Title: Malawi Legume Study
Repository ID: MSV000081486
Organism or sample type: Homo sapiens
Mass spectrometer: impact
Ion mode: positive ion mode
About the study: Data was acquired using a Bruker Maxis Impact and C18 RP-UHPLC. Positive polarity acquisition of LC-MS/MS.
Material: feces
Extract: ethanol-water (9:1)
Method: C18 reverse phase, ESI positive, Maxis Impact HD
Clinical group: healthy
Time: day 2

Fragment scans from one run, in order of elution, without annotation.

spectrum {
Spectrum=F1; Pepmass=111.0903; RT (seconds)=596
- 111.0914 [100]
- 106.0174 [11]
- 88.0036 [6]
}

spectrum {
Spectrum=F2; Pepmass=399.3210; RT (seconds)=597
- 397.2747 [100]
- 263.9622 [99]
- 397.2177 [82]
- 226.9501 [52]
- 337.1089 [45]
- 168.0381 [39]
- 299.1591 [37]
- 329.1600 [37]
- 308.9228 [36]
- 329.2072 [35]
- 104.0117 [34]
- 162.9927 [31]
- 238.9437 [31]
- 279.7376 [31]
- 211.0955 [30]
- 260.9930 [30]
- 136.1114 [29]
- 256.0073 [29]
- 301.1449 [29]
- 319.1822 [29]
- 167.0571 [28]
- 382.8322 [28]
}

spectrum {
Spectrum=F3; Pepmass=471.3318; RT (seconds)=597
- 471.3293 [100]
- 337.1008 [36]
- 469.3175 [13]
- 101.0706 [9]
- 147.0142 [8]
- 158.9622 [7]
- 338.1104 [7]
- 191.0277 [6]
- 270.9726 [6]
- 180.9854 [6]
- 295.8960 [5]
- 87.9765 [5]
- 191.0110 [5]
- 140.0704 [5]
- 155.9896 [5]
- 190.9869 [5]
- 239.1347 [5]
- 337.0504 [5]
- 104.0082 [4]
- 148.0099 [4]
- 157.9924 [4]
- 173.9887 [4]
}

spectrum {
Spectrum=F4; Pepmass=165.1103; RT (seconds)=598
- 124.0874 [100]
- 165.1139 [53]
- 148.0899 [13]
- 125.0847 [13]
- 123.0899 [9]
- 84.0437 [5]
- 82.9492 [5]
- 83.0604 [5]
- 149.0852 [5]
- 151.0120 [4]
- 120.0820 [4]
- 109.0997 [3]
- 121.0753 [3]
- 163.0866 [3]
- 126.1326 [3]
- 107.0597 [2]
- 140.0866 [2]
}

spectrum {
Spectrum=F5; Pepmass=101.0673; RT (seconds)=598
- 101.0709 [100]
- 83.0883 [2]
}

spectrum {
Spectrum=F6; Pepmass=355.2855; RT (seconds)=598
- 355.2815 [100]
- 90.9782 [12]
- 353.1208 [10]
- 80.9484 [8]
- 255.0592 [4]
- 228.9303 [4]
- 117.0731 [4]
- 181.0877 [4]
- 175.1333 [4]
- 278.2777 [4]
- 286.9790 [4]
- 353.2693 [4]
- 353.0564 [3]
- 227.1153 [3]
- 123.0396 [3]
- 134.9991 [3]
- 296.1492 [3]
- 273.0294 [3]
- 289.0654 [3]
- 311.1911 [3]
- 82.9452 [3]
- 184.0477 [2]
}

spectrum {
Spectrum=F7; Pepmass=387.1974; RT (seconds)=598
- 387.2010 [100]
- 385.2585 [54]
- 385.2983 [33]
- 341.1962 [14]
- 385.1760 [11]
- 191.0159 [8]
- 348.3877 [8]
- 252.8966 [7]
- 111.0075 [7]
- 146.0763 [7]
- 384.7075 [6]
- 168.0218 [6]
- 269.2333 [6]
- 125.0233 [6]
- 339.0588 [6]
- 318.2073 [5]
- 170.0380 [5]
- 105.0027 [5]
- 239.9781 [5]
- 329.1576 [5]
- 213.9762 [5]
- 247.1307 [5]
}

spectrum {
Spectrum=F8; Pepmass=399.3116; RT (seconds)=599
- 399.3076 [100]
- 397.2933 [10]
- 331.9465 [8]
- 181.0787 [5]
- 397.2117 [5]
- 268.9993 [4]
- 135.0091 [4]
- 215.0523 [4]
- 81.0714 [4]
- 90.9772 [4]
- 261.1576 [4]
- 353.2211 [4]
- 155.1122 [4]
- 331.1581 [4]
- 135.1125 [3]
- 147.0136 [3]
- 352.1210 [3]
- 161.1302 [3]
- 277.1431 [3]
- 283.9821 [3]
- 354.9224 [3]
- 175.1020 [3]
}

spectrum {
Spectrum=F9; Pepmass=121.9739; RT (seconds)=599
- 80.9391 [100]
}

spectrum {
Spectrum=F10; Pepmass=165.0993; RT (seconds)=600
- 124.0861 [100]
- 148.0864 [16]
- 125.0777 [14]
- 107.0619 [14]
- 83.0650 [8]
- 147.0932 [7]
- 131.0498 [3]
- 81.0351 [3]
- 137.1111 [3]
}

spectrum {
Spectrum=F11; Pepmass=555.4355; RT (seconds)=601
- 555.4437 [100]
- 553.3408 [55]
- 553.8581 [23]
- 273.1752 [20]
- 327.2242 [18]
- 203.1234 [14]
- 242.2991 [13]
- 90.9770 [12]
- 296.2874 [11]
- 337.0996 [10]
- 316.9985 [10]
- 535.5378 [10]
- 553.7874 [10]
- 429.1950 [9]
- 515.3187 [9]
- 87.0446 [9]
- 353.1356 [9]
- 486.9771 [9]
- 166.0956 [8]
- 251.1180 [8]
- 509.4022 [8]
- 107.9649 [8]
}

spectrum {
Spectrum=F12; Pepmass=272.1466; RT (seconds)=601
- 272.1474 [100]
- 230.1393 [58]
- 270.2831 [12]
- 231.1242 [12]
- 149.0672 [11]
- 203.1023 [11]
- 257.1589 [10]
- 124.1090 [9]
- 232.0700 [9]
- 270.3205 [8]
- 83.0884 [8]
- 270.1577 [8]
- 205.1359 [7]
- 146.9056 [7]
- 204.1226 [7]
- 230.0999 [7]
- 148.0869 [7]
- 232.7564 [7]
- 189.0999 [6]
- 216.0798 [6]
- 270.2315 [6]
- 265.9905 [6]
}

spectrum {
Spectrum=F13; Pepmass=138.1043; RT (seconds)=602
- 138.1020 [100]
- 97.0751 [5]
- 120.0623 [5]
- 81.0715 [4]
- 122.0201 [4]
- 121.0566 [4]
}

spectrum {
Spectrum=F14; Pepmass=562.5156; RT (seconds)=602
- 562.5143 [100]
- 559.5148 [78]
- 559.3793 [53]
- 560.3792 [43]
- 560.5103 [35]
- 515.3230 [18]
- 337.1060 [14]
- 357.1768 [12]
- 560.3214 [11]
- 115.0790 [11]
- 519.4880 [10]
- 468.9030 [9]
- 393.0011 [9]
- 516.3113 [9]
- 169.0345 [8]
- 206.1557 [8]
- 235.1326 [8]
- 301.0113 [8]
- 515.2694 [8]
- 559.4639 [8]
- 543.3243 [7]
- 158.9521 [7]
}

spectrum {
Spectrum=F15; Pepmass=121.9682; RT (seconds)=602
- 121.9653 [100]
- 83.0611 [6]
- 81.0711 [4]
- 105.0699 [3]
- 103.9568 [2]
}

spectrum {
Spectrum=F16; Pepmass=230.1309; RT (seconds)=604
- 148.0880 [100]
- 189.1128 [68]
- 190.0966 [41]
- 184.8899 [37]
- 184.9852 [33]
- 211.0293 [30]
- 190.1317 [24]
- 132.0627 [23]
- 117.0543 [21]
- 124.0864 [21]
- 119.0080 [21]
- 150.0634 [21]
- 197.1159 [21]
- 161.0728 [20]
- 175.1067 [18]
- 190.9670 [16]
- 147.0136 [15]
- 162.0476 [15]
}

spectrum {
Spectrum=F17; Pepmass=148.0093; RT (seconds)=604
- 123.9637 [100]
- 133.9583 [13]
- 124.9677 [6]
}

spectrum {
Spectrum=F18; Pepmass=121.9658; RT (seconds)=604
- 121.9653 [100]
- 98.9528 [4]
- 80.0512 [4]
- 79.0503 [3]
}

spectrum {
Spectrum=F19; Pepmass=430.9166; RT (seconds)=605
- 226.9506 [100]
- 429.2882 [33]
- 428.3114 [20]
- 90.9775 [18]
- 365.1321 [13]
- 185.8968 [7]
- 313.3048 [6]
- 365.0915 [6]
- 80.0227 [6]
- 297.9467 [5]
- 227.9563 [5]
- 219.0846 [5]
- 235.9579 [5]
- 294.9413 [5]
- 389.2380 [5]
- 158.9664 [4]
- 183.0634 [4]
- 297.0597 [4]
- 314.9069 [4]
- 429.1980 [4]
- 260.9271 [4]
- 311.3024 [4]
}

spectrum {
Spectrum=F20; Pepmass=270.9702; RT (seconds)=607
- 230.1395 [100]
- 269.1436 [76]
- 269.1210 [62]
- 231.1265 [57]
- 135.0016 [53]
- 150.0768 [21]
- 254.1320 [20]
- 228.0373 [19]
- 229.1453 [19]
- 269.2011 [19]
- 90.9749 [18]
- 254.2455 [18]
- 124.0866 [17]
- 149.0703 [17]
- 145.0269 [15]
- 165.0876 [15]
- 211.0029 [15]
- 139.0813 [14]
- 177.0659 [14]
- 212.0698 [14]
- 132.9896 [14]
- 190.1023 [14]
}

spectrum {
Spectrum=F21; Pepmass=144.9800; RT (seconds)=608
- 121.9659 [100]
- 144.9819 [30]
- 131.9601 [13]
- 123.9640 [4]
- 122.9687 [2]
}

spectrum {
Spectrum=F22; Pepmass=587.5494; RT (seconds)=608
- 587.5471 [100]
- 585.4924 [16]
- 233.0296 [14]
- 90.9766 [13]
- 368.9499 [13]
- 337.1034 [13]
- 263.9461 [10]
- 217.9502 [9]
- 317.2116 [9]
- 389.8972 [8]
- 584.4417 [8]
- 101.0672 [8]
- 191.0710 [8]
- 243.9435 [8]
- 420.8767 [8]
- 245.9132 [7]
- 464.4638 [7]
- 181.0830 [7]
- 352.8927 [7]
- 367.9257 [7]
- 516.9714 [7]
- 149.0143 [7]
}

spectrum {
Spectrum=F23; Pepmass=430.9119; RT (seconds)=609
- 226.9498 [100]
- 429.2803 [60]
- 428.3122 [42]
- 158.9628 [40]
- 429.3080 [37]
- 90.9766 [35]
- 365.1403 [23]
- 429.1637 [12]
- 311.2919 [10]
- 317.2138 [9]
- 246.1609 [9]
- 90.9522 [9]
- 310.8824 [9]
- 362.9228 [9]
- 428.2106 [9]
- 92.9803 [9]
- 297.1364 [9]
- 95.0825 [8]
- 184.8967 [8]
- 235.1080 [8]
- 304.9767 [8]
- 303.1638 [8]
}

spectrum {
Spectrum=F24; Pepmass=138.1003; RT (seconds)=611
- 138.1027 [100]
- 109.0793 [7]
- 97.0763 [5]
- 121.0746 [5]
- 112.8553 [3]
- 122.0837 [3]
}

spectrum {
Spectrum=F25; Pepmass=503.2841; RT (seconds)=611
- 503.2821 [100]
- 501.3327 [30]
- 365.1283 [19]
- 501.3771 [17]
- 457.2704 [10]
- 501.2482 [9]
- 337.1012 [9]
- 292.1434 [7]
- 190.0162 [7]
- 366.1358 [7]
- 226.9465 [6]
- 148.0101 [6]
- 181.0880 [6]
- 255.9226 [6]
- 431.1946 [6]
- 460.2978 [6]
- 147.0161 [6]
- 162.9969 [6]
- 454.2616 [6]
- 87.9743 [6]
- 415.2368 [6]
- 263.1167 [5]
}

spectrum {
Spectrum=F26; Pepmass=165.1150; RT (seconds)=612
- 124.0861 [100]
- 165.1117 [49]
- 107.0612 [20]
- 125.0727 [20]
- 148.0875 [18]
- 83.0646 [6]
- 149.1047 [5]
- 82.0644 [4]
- 96.0784 [4]
- 123.0887 [4]
- 137.0862 [4]
- 136.8598 [3]
- 97.0646 [3]
- 122.0700 [3]
}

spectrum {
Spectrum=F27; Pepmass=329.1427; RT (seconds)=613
- 90.9765 [100]
- 105.0059 [79]
- 158.9633 [75]
- 255.1144 [68]
- 190.9158 [62]
- 194.0247 [62]
- 90.9581 [57]
- 225.2071 [57]
- 259.0193 [55]
- 148.0865 [52]
- 269.1986 [52]
- 281.0866 [52]
- 327.1328 [52]
- 260.1521 [50]
- 327.2164 [46]
- 237.0386 [45]
- 253.0322 [45]
- 87.9778 [43]
- 166.0993 [43]
- 176.0866 [43]
- 284.1515 [43]
- 197.0766 [41]
}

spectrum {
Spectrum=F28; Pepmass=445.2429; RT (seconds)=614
- 445.2372 [100]
- 443.3349 [25]
- 331.9572 [5]
- 389.1721 [4]
- 183.0605 [4]
- 195.9693 [4]
- 87.9745 [4]
- 315.1008 [4]
- 399.2423 [4]
- 234.0235 [3]
- 427.9333 [3]
- 226.9556 [3]
- 259.0503 [3]
- 124.0422 [3]
- 318.9177 [3]
- 345.1857 [3]
- 235.0346 [3]
- 238.1233 [3]
- 243.1432 [3]
- 333.1179 [3]
- 442.4053 [3]
- 443.2446 [3]
}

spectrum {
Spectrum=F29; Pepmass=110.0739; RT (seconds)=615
- 110.0710 [100]
- 96.3171 [6]
}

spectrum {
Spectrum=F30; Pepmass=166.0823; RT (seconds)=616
- 124.0864 [100]
- 125.0852 [19]
- 107.0591 [5]
- 125.1092 [4]
- 108.0591 [3]
- 149.0821 [3]
- 84.0459 [3]
- 148.0923 [3]
- 124.0410 [2]
- 148.9412 [2]
- 83.0341 [2]
- 150.9845 [2]
}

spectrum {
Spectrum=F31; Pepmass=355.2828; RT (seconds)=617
- 355.2807 [100]
- 97.0588 [8]
- 82.9447 [8]
- 90.9806 [8]
- 218.9234 [8]
- 252.1254 [8]
- 339.1433 [6]
- 353.2036 [6]
- 295.1577 [6]
- 223.0600 [5]
- 269.1363 [5]
- 353.3092 [5]
- 148.9816 [5]
- 158.9615 [5]
- 226.9531 [5]
- 309.1971 [5]
- 140.9860 [4]
- 256.1100 [4]
- 285.0700 [4]
- 80.9476 [4]
- 301.0201 [4]
- 352.0100 [4]
}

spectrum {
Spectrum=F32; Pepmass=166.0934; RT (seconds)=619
- 124.0864 [100]
- 125.0836 [15]
- 107.0620 [8]
- 84.0435 [6]
- 83.0621 [5]
- 123.0864 [5]
- 148.0908 [4]
- 149.0640 [3]
- 108.0041 [3]
- 126.0631 [3]
- 122.0717 [3]
- 123.0525 [3]
- 81.0404 [2]
}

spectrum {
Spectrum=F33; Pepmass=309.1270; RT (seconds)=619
- 309.1301 [100]
- 195.9666 [10]
- 307.1520 [9]
- 237.1054 [9]
- 193.0714 [8]
- 190.0135 [7]
- 168.0402 [6]
- 266.1062 [6]
- 292.1531 [6]
- 264.1348 [6]
- 246.0920 [6]
- 307.1969 [6]
- 197.0453 [6]
- 241.9792 [5]
- 243.0163 [5]
- 196.9747 [5]
- 226.9628 [5]
- 239.0907 [5]
- 186.1249 [5]
- 248.1234 [5]
- 136.0810 [5]
- 179.1044 [5]
}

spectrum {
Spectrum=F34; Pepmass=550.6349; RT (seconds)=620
- 298.3462 [100]
- 226.9462 [74]
- 481.2899 [61]
- 140.0443 [53]
- 436.9344 [50]
- 530.3369 [50]
- 391.2174 [49]
- 138.0644 [46]
- 529.4473 [43]
- 203.1352 [41]
- 252.2140 [37]
- 481.2276 [37]
- 123.0388 [36]
- 337.1193 [36]
- 350.9977 [36]
- 353.8964 [36]
- 403.0038 [36]
- 493.2565 [36]
- 547.3692 [34]
- 234.0227 [33]
- 282.2768 [33]
- 295.9027 [33]
}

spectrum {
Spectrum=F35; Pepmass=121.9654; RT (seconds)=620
- 121.9658 [100]
- 98.9499 [3]
- 81.0446 [2]
- 83.0604 [2]
- 110.9498 [2]
- 103.9555 [1]
}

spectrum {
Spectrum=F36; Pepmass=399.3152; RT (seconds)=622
- 233.0221 [100]
- 397.2881 [73]
- 170.0285 [58]
- 255.0598 [57]
- 287.0789 [57]
- 135.0014 [55]
- 397.2229 [55]
- 316.1643 [48]
- 299.1233 [45]
- 295.2079 [43]
- 263.9644 [42]
- 298.2225 [42]
- 104.0075 [40]
- 169.0716 [40]
- 280.1542 [40]
- 305.2077 [40]
- 323.2052 [40]
- 397.3222 [40]
- 226.1119 [38]
- 158.9686 [37]
- 224.0586 [37]
- 261.1021 [37]
}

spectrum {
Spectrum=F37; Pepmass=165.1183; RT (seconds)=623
- 124.0862 [100]
- 125.0741 [9]
- 123.0904 [8]
- 107.0592 [6]
- 83.0595 [4]
- 136.0865 [4]
- 123.0737 [4]
- 85.0337 [3]
- 120.0829 [3]
- 106.0626 [3]
- 148.1141 [3]
- 148.0861 [2]
}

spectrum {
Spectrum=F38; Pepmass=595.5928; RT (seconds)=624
- 504.9263 [100]
- 368.9530 [48]
- 195.9686 [37]
- 226.9539 [27]
- 386.9598 [21]
- 362.9197 [19]
- 593.3694 [18]
- 337.0993 [18]
- 331.9519 [16]
- 505.9354 [16]
- 408.9420 [15]
- 505.9130 [14]
- 593.3156 [14]
- 121.0629 [13]
- 338.1028 [13]
- 462.2623 [13]
- 263.9544 [13]
- 235.9703 [12]
- 399.9374 [12]
- 158.9605 [12]
- 458.9986 [12]
- 189.0483 [11]
}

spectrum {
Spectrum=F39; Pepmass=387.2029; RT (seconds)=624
- 387.1981 [100]
- 385.2884 [18]
- 255.1189 [12]
- 385.2521 [10]
- 385.1826 [9]
- 341.1948 [7]
- 169.0308 [6]
- 152.0060 [5]
- 255.0824 [4]
- 268.3246 [4]
- 252.8765 [4]
- 149.0075 [4]
- 200.0072 [4]
- 104.9956 [4]
- 283.1448 [4]
- 302.9784 [4]
- 319.0712 [4]
- 322.1087 [4]
- 221.0840 [3]
- 258.0725 [3]
- 318.0665 [3]
- 384.4381 [3]
}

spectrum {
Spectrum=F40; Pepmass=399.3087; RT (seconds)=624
- 399.3058 [100]
- 226.9547 [5]
- 397.2850 [5]
- 101.0708 [4]
- 397.2213 [4]
- 332.0045 [4]
- 295.9763 [3]
- 397.1428 [3]
- 168.1089 [3]
- 338.1591 [3]
- 230.9891 [3]
- 310.1770 [3]
- 87.9774 [2]
- 267.9525 [2]
- 332.9655 [2]
- 317.1733 [2]
- 328.2957 [2]
- 266.0394 [2]
- 233.0175 [2]
- 308.1466 [2]
- 330.9867 [2]
- 169.0879 [2]
}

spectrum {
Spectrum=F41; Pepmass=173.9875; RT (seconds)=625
- 173.9888 [100]
- 156.0822 [53]
- 107.9662 [47]
- 132.0538 [43]
- 107.0599 [38]
}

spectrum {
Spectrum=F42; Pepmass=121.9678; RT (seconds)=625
- 121.9659 [100]
- 82.0641 [4]
- 81.0542 [2]
}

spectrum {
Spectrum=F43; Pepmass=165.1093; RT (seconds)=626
- 124.0871 [100]
- 165.1123 [65]
- 83.0630 [23]
- 125.0836 [12]
- 148.0883 [10]
- 84.0437 [10]
- 123.0935 [9]
- 107.0606 [9]
- 83.9460 [7]
- 139.1026 [7]
- 149.0886 [6]
- 105.0733 [4]
- 149.0643 [4]
- 124.0594 [4]
- 80.0489 [4]
- 97.0402 [3]
}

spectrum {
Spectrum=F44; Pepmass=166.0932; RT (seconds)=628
- 124.0869 [100]
- 125.0803 [13]
- 82.0246 [4]
- 148.0852 [4]
- 84.0445 [3]
- 147.9035 [2]
- 149.0815 [2]
}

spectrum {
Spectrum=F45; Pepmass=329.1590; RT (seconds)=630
- 329.1564 [100]
- 90.9767 [33]
- 183.0710 [9]
- 255.1202 [9]
- 270.1029 [9]
- 327.1773 [8]
- 149.0594 [7]
- 207.1231 [7]
- 286.9837 [7]
- 83.0098 [7]
- 168.9903 [7]
- 237.0008 [7]
- 283.1438 [6]
- 327.1496 [6]
- 191.8968 [5]
- 152.9629 [5]
- 327.1225 [5]
- 124.0854 [4]
- 125.0660 [4]
- 259.0895 [4]
- 327.2097 [4]
- 166.0952 [4]
}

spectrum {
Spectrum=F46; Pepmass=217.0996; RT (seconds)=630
- 80.9470 [100]
- 90.9796 [99]
- 176.1026 [46]
- 145.0822 [41]
- 169.9778 [36]
- 85.1005 [34]
- 176.0808 [30]
- 175.1042 [27]
- 122.0692 [25]
- 148.0127 [25]
- 159.0858 [24]
- 118.0433 [23]
- 135.0904 [20]
- 148.9143 [20]
- 158.0619 [20]
- 200.0802 [18]
}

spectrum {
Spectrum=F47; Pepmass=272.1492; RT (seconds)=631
- 272.1521 [100]
- 148.0861 [41]
- 230.1391 [39]
- 135.0018 [32]
- 231.1212 [21]
- 231.1459 [14]
- 150.0637 [10]
- 154.8927 [10]
- 225.2411 [10]
- 244.1642 [9]
- 124.0811 [9]
- 229.0824 [9]
- 138.1161 [8]
- 144.9945 [8]
- 270.2704 [8]
- 173.0366 [8]
- 189.1016 [8]
- 229.1041 [8]
- 226.0441 [8]
- 245.1450 [8]
- 205.0398 [6]
- 149.1014 [6]
}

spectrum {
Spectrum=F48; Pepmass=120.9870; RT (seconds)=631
- 98.9496 [100]
}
